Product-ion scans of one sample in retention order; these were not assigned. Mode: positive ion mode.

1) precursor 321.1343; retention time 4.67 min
319.215 23%
297.999 39%
279.041 27%
278.958 20%
272.151 50%
243.872 15%
243.187 44%
242.171 41%
241.754 13%
241.174 100%
239.158 11%
220.202 37%
191.000 42%
159.057 45%
151.094 30%
136.072 41%
115.072 24%
107.066 28%
88.087 45%
85.896 51%

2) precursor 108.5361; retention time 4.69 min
104.736 17%
100.214 37%
99.511 45%
98.512 100%
98.017 52%
97.514 46%
90.950 56%
89.509 46%
87.004 45%

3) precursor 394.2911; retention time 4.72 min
392.316 12%
377.341 7%
363.264 9%
352.930 3%
343.766 7%
343.272 10%
342.762 31%
329.162 13%
295.130 10%
294.241 11%
291.101 13%
287.186 6%
276.176 14%
272.154 12%
261.163 8%
255.139 9%
248.238 7%
244.181 13%
244.124 12%
240.769 11%
239.183 18%
238.179 100%
237.985 8%
216.215 8%
199.169 9%
156.055 4%

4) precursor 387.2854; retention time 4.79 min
385.225 22%
307.181 10%
305.806 19%
282.241 19%
241.983 8%
241.266 25%
241.239 21%
240.235 100%
111.142 2%

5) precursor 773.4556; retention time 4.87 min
773.457 31%
757.354 6%
745.491 6%
723.536 7%
707.657 5%
707.567 5%
706.315 5%
655.899 6%
626.388 5%
591.880 5%
506.297 5%
490.014 6%
431.166 11%
429.151 5%
427.147 5%
400.274 5%
399.246 13%
389.227 7%
366.279 20%
365.908 5%
365.278 100%
351.214 8%
307.275 34%
282.693 5%
263.219 5%
262.218 9%
240.232 15%
127.055 6%

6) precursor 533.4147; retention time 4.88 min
509.990 39%
507.492 30%
474.157 26%
471.282 50%
419.267 21%
405.269 41%
388.921 9%
384.129 39%
348.322 36%
345.289 10%
345.216 23%
329.227 29%
295.195 13%
288.951 25%
283.101 28%
279.158 30%
279.128 32%
278.140 39%
263.110 43%
262.107 38%
261.120 100%
258.094 32%
74.978 4%

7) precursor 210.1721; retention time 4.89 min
206.941 59%
196.131 72%
195.119 75%
193.006 79%
183.003 58%
181.050 54%
133.100 44%
125.984 49%
105.074 60%
100.111 100%

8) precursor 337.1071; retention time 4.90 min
331.116 73%
321.211 99%
313.199 76%
305.983 27%
305.688 30%
296.799 64%
294.977 84%
237.054 63%
210.953 55%
200.197 25%
190.953 100%
183.169 82%
172.939 82%
169.029 76%
154.932 93%
123.010 90%

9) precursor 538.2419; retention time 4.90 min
497.200 8%
496.792 16%
454.949 12%
437.128 23%
435.882 20%
433.118 19%
408.184 10%
378.802 18%
367.276 9%
365.275 26%
363.135 13%
357.231 17%
331.218 21%
330.946 18%
312.295 26%
301.101 21%
299.067 14%
293.916 10%
283.098 100%
275.153 23%
259.930 17%
253.721 9%
247.931 20%
209.138 15%
167.992 13%
142.940 13%
129.098 23%
123.116 16%

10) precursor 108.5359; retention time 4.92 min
98.511 100%

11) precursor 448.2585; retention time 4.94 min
446.176 17%
412.206 20%
384.016 29%
373.804 9%
373.255 15%
369.293 21%
368.297 100%
362.881 22%
359.017 19%
353.277 18%
352.282 23%
351.273 89%
349.175 10%
327.109 12%
307.267 10%
301.876 21%
265.113 29%
262.208 24%
221.144 23%
195.143 27%
177.113 20%
157.159 24%
133.083 48%
89.056 25%

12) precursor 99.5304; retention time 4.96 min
99.530 100%
97.028 54%
95.853 41%
94.425 31%
90.524 90%
88.022 47%
79.017 63%

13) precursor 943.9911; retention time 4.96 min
943.992 100%
894.632 11%
887.582 14%
848.049 12%
842.096 20%
835.561 12%
828.251 12%
788.921 12%
728.711 15%
681.452 13%
649.155 12%
645.003 20%
576.705 14%
551.872 16%
521.211 11%
519.194 16%
492.936 20%
439.254 12%
417.254 17%
410.980 18%
406.931 24%
399.280 12%
384.842 16%
381.030 14%
376.233 15%
365.286 19%
350.830 12%
288.937 12%

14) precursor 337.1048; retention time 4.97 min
337.106 100%
321.008 30%
320.107 26%
320.015 8%
319.293 42%
311.196 21%
294.854 28%
249.150 25%
151.091 40%
89.056 29%

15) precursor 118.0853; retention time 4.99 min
118.086 100%
105.117 13%

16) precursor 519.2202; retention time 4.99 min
519.221 100%
517.221 13%
517.003 17%
516.199 14%
507.510 22%
499.019 25%
498.981 20%
498.493 46%
497.102 14%
478.822 17%
459.148 17%
453.936 19%
441.364 16%
439.330 28%
439.261 18%
437.277 18%
405.029 17%
403.278 13%
399.252 15%
395.108 12%
377.878 20%
352.754 13%
339.221 18%
329.974 22%
201.233 15%
157.083 16%
143.104 15%
112.129 22%

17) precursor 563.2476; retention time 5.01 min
563.246 100%
559.727 12%
557.819 7%
545.957 6%
531.281 11%
520.023 11%
506.968 6%
504.009 7%
501.255 7%
501.001 8%
498.992 7%
498.486 6%
485.106 7%
483.374 9%
483.286 6%
482.360 7%
458.109 6%
443.293 16%
399.280 7%
366.267 6%
365.259 8%
331.214 7%
319.038 8%
237.081 7%
221.132 7%
188.063 8%
159.012 12%
89.060 7%

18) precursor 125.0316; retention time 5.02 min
125.082 41%
125.032 32%
124.087 100%

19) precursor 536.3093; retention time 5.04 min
493.518 30%
458.358 20%
457.355 22%
457.259 18%
456.348 90%
454.301 22%
439.323 100%
421.145 21%
412.274 19%
398.085 24%
392.875 27%
381.853 40%
381.127 21%
355.155 19%
354.867 22%
338.237 18%
336.944 24%
321.945 24%
275.143 22%
262.069 26%
254.253 29%
245.212 21%
192.889 20%
177.129 24%
177.120 20%
157.158 58%
133.084 62%
89.069 31%

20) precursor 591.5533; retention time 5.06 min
538.328 6%
538.236 10%
505.354 9%
492.388 6%
462.139 5%
454.051 4%
390.875 7%
389.105 9%
385.213 7%
379.251 5%
321.927 6%
310.037 4%
309.131 8%
308.973 6%
308.274 29%
307.675 4%
307.365 4%
307.271 100%
305.110 4%
268.959 5%
260.921 7%
238.086 8%
98.988 10%
77.999 4%

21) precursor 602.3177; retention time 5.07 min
555.057 10%
540.346 10%
525.445 13%
521.335 13%
521.302 31%
508.455 17%
508.340 15%
507.339 22%
506.336 40%
505.336 100%
502.373 19%
477.874 12%
447.218 16%
426.195 13%
414.161 11%
394.997 12%
363.214 18%
340.863 11%
336.813 15%
334.838 14%
333.225 19%
321.874 14%
233.067 15%
189.041 12%
187.026 13%
168.103 14%
167.040 12%
129.048 19%

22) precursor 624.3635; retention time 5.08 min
573.525 15%
545.410 47%
544.485 16%
544.407 100%
529.413 19%
528.385 19%
527.376 55%
511.814 14%
455.988 20%
451.297 14%
446.193 15%
386.900 14%
349.231 13%
337.097 16%
327.232 16%
309.187 16%
288.201 20%
245.207 15%
215.064 20%
205.104 15%
157.157 20%
133.085 19%
125.031 18%
117.090 16%
115.074 13%
114.136 15%
103.074 19%
90.065 18%

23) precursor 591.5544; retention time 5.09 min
589.093 23%
580.808 32%
575.274 13%
543.952 15%
534.157 22%
529.157 15%
525.769 29%
500.659 7%
495.393 20%
489.191 39%
474.191 27%
451.183 23%
388.035 16%
371.735 26%
355.189 42%
323.660 22%
308.310 19%
308.271 91%
307.273 100%
284.095 33%
272.912 8%
266.984 31%
210.941 31%
183.172 31%

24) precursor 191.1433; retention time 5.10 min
191.140 100%
173.133 38%
169.948 44%
167.951 45%
151.135 25%
151.099 36%
149.127 40%
149.094 37%
147.122 66%
135.084 33%
133.101 39%
131.087 40%
130.080 48%
110.007 37%
107.934 48%
97.992 35%
94.065 33%

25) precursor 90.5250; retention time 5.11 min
88.026 100%
79.016 49%

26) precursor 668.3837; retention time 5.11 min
665.429 25%
590.432 19%
589.512 20%
589.438 30%
588.431 100%
569.073 20%
555.164 24%
529.106 16%
503.924 18%
484.918 24%
467.789 23%
446.222 20%
416.840 28%
413.110 17%
382.288 17%
368.221 23%
341.117 17%
252.150 18%
233.067 20%
231.135 22%
222.907 17%
201.182 18%
192.153 21%
177.110 29%
157.157 22%
133.088 25%
113.125 22%
89.056 20%

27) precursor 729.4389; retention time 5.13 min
714.400 12%
706.732 13%
666.434 15%
654.378 13%
637.410 24%
634.465 20%
633.464 34%
633.453 24%
632.456 100%
616.414 18%
615.439 33%
592.088 14%
476.011 13%
471.049 12%
415.251 14%
371.245 15%
348.863 13%
341.113 25%
334.267 14%
325.841 14%
311.197 20%
280.941 12%
223.153 14%
201.181 14%
177.121 15%
157.159 13%
133.088 23%
89.063 19%

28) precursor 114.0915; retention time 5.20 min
114.091 100%
83.883 7%

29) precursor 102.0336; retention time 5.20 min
97.028 21%
91.026 9%
88.024 100%
84.958 15%
79.017 20%

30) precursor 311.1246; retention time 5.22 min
311.124 100%
309.186 12%
294.246 6%
293.210 7%
251.159 22%
212.205 17%
211.201 18%
210.116 19%
209.198 27%
209.109 11%
203.189 18%
199.109 22%
173.132 31%
142.937 27%
103.046 19%
85.103 26%

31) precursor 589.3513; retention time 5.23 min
512.404 9%
510.392 18%
439.095 12%
412.314 9%
341.132 9%
311.129 9%
303.214 9%
291.952 9%
291.134 15%
290.149 31%
289.183 9%
289.144 100%
286.196 9%
283.177 10%
275.984 9%
255.243 10%
243.161 11%
240.158 13%
239.151 11%
225.186 9%
213.975 11%
210.958 12%
195.121 10%
190.948 12%
172.940 11%
154.930 11%
136.922 10%
120.954 28%

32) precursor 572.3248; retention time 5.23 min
569.286 6%
527.315 5%
489.342 15%
331.166 6%
330.172 5%
317.176 6%
307.156 6%
306.167 6%
300.954 4%
292.129 4%
290.148 24%
290.097 6%
289.833 4%
289.257 6%
289.146 100%
288.997 6%
285.164 5%
284.198 4%
244.232 9%
237.797 6%
227.039 4%
192.950 5%
161.991 7%
150.086 6%
138.973 6%
133.086 6%
121.101 6%
120.956 11%

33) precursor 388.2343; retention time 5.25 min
378.159 32%
371.125 58%
369.136 70%
359.148 50%
343.378 17%
341.126 54%
332.136 44%
308.274 29%
292.266 54%
292.240 38%
291.252 100%
273.253 48%
249.143 39%
248.231 50%
219.196 42%
187.023 28%
176.935 50%
173.025 9%
172.941 40%
169.189 30%
136.927 34%
133.088 54%
125.166 9%
125.064 71%

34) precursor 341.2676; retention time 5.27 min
300.109 6%
299.170 6%
289.136 7%
241.236 13%
240.752 7%
240.232 100%
224.858 8%
189.144 6%
183.168 6%
174.971 5%
172.944 8%
172.144 13%
171.138 52%
154.928 8%
154.126 6%
153.160 7%
153.127 60%
149.959 5%
136.931 7%
136.125 6%
135.115 11%
112.118 7%
111.117 6%
111.080 11%
109.099 5%
98.001 6%
96.086 8%
93.072 8%

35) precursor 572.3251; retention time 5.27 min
511.255 9%
508.262 5%
494.383 5%
377.158 9%
361.163 7%
341.131 8%
336.268 8%
328.267 5%
327.245 7%
323.116 7%
308.156 9%
307.193 5%
307.155 19%
306.170 6%
293.111 7%
291.157 7%
290.146 17%
289.193 10%
289.144 100%
289.102 7%
289.065 10%
285.298 6%
209.183 5%
194.064 9%
138.968 8%
121.055 5%
120.960 31%
114.091 10%

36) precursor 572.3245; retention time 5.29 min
559.039 5%
509.297 8%
387.197 5%
341.131 7%
330.161 5%
322.098 5%
307.186 7%
307.156 10%
306.173 9%
291.174 7%
291.139 9%
290.147 20%
289.144 100%
289.085 5%
288.025 7%
287.978 6%
287.206 6%
284.215 6%
284.188 5%
257.946 6%
232.102 7%
208.962 5%
192.953 8%
172.949 7%
138.970 7%
122.961 7%
120.956 27%
119.084 6%

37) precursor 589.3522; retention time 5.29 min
586.301 11%
555.322 13%
511.363 11%
509.315 13%
457.109 13%
359.917 12%
359.145 18%
342.130 10%
341.128 25%
307.163 15%
306.198 17%
306.166 20%
305.112 12%
303.328 11%
290.145 60%
289.144 100%
285.197 22%
270.904 15%
213.975 13%
208.965 12%
190.950 9%
154.934 14%
152.131 9%
148.953 14%
122.950 9%
120.955 15%
92.993 18%
85.099 13%

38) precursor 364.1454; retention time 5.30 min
360.155 14%
359.138 38%
359.020 23%
344.093 21%
343.201 13%
343.124 20%
342.123 16%
341.131 100%
323.121 23%
305.117 11%
250.096 21%
243.158 30%
233.188 16%
225.147 17%
208.959 16%
197.991 19%
190.954 30%
178.956 30%
172.940 39%
171.142 27%
154.933 38%
136.931 30%

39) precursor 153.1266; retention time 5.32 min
153.130 100%
136.118 28%
135.118 27%
131.978 25%
111.085 42%
97.065 16%
95.083 37%
90.066 32%

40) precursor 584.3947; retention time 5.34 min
565.261 14%
542.361 20%
439.328 14%
315.224 12%
315.175 18%
303.213 10%
302.224 15%
301.218 27%
287.219 5%
286.185 20%
285.187 25%
285.097 13%
284.188 100%
190.950 16%
120.954 18%
112.013 20%

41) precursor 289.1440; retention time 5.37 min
287.148 21%
271.177 25%
266.094 18%
256.139 40%
255.141 37%
249.178 12%
249.147 100%
229.174 37%
228.167 33%
227.159 35%
211.160 35%
195.137 36%
187.129 35%
177.128 42%
157.122 39%
154.135 30%
149.128 40%
139.111 41%
138.964 42%
137.122 21%
134.101 33%
120.955 44%
112.121 51%
83.089 47%

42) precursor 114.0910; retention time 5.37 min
114.091 100%
91.544 14%

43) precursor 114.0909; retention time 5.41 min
114.092 100%
82.535 10%

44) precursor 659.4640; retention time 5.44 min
508.245 5%
397.408 5%
395.306 7%
394.311 23%
393.377 7%
393.311 100%
393.202 6%
390.799 5%
390.304 6%
373.320 4%
372.335 5%
371.329 8%
349.692 4%
349.313 5%
345.389 5%
336.311 5%
335.308 11%
333.192 4%
324.225 4%
291.246 4%
290.244 11%
282.105 4%
270.270 8%
269.272 13%
268.264 14%
260.004 4%
175.100 5%
126.051 4%

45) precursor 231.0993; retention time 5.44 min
231.103 100%
190.111 18%
171.101 32%
151.891 52%
131.055 46%
129.058 25%

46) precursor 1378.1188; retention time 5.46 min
1378.111 7%
1356.519 4%
1113.969 6%
1112.953 7%
1111.982 10%
1093.809 5%
881.216 4%
795.575 5%
746.328 5%
743.772 5%
743.656 10%
742.720 6%
742.651 20%
742.103 4%
741.811 5%
741.728 4%
741.645 54%
739.403 4%
372.331 10%
371.405 6%
371.327 56%
371.050 7%
368.347 3%
327.329 3%
271.797 3%
270.264 4%
269.266 9%
268.263 100%

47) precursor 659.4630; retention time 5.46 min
507.237 4%
428.237 3%
396.319 3%
395.309 4%
394.310 26%
393.310 100%
392.954 5%
375.825 4%
374.143 4%
373.339 5%
372.336 4%
370.296 4%
351.269 5%
337.810 4%
336.304 8%
335.302 19%
291.246 7%
290.247 15%
270.274 4%
269.265 6%
268.731 4%
268.264 29%
248.016 5%
178.120 3%
164.101 4%
137.130 4%
126.052 6%
88.076 4%

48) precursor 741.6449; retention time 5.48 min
741.644 8%
661.496 6%
461.204 12%
409.281 21%
372.324 13%
371.390 17%
371.326 48%
312.306 12%
271.115 8%
269.275 38%
268.260 100%
211.991 16%

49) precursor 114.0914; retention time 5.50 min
114.091 100%
97.065 23%

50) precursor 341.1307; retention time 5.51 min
341.130 28%
339.276 30%
317.183 33%
298.150 37%
244.223 29%
242.019 14%
241.231 49%
241.151 9%
240.264 28%
240.236 100%
240.155 24%
154.925 10%
149.140 29%
136.923 33%

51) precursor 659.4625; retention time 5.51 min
503.314 31%
413.252 34%
396.900 10%
394.320 66%
393.310 100%
335.311 42%
335.257 45%
268.259 44%
244.229 56%
218.959 26%
162.853 31%

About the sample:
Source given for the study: Homo sapiens
MS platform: maXis
Study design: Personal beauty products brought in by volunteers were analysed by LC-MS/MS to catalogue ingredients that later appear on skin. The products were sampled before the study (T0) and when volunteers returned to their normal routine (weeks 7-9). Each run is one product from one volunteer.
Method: UPLC-Q-TOF maXis positive mode
Material: personal beauty product
Study: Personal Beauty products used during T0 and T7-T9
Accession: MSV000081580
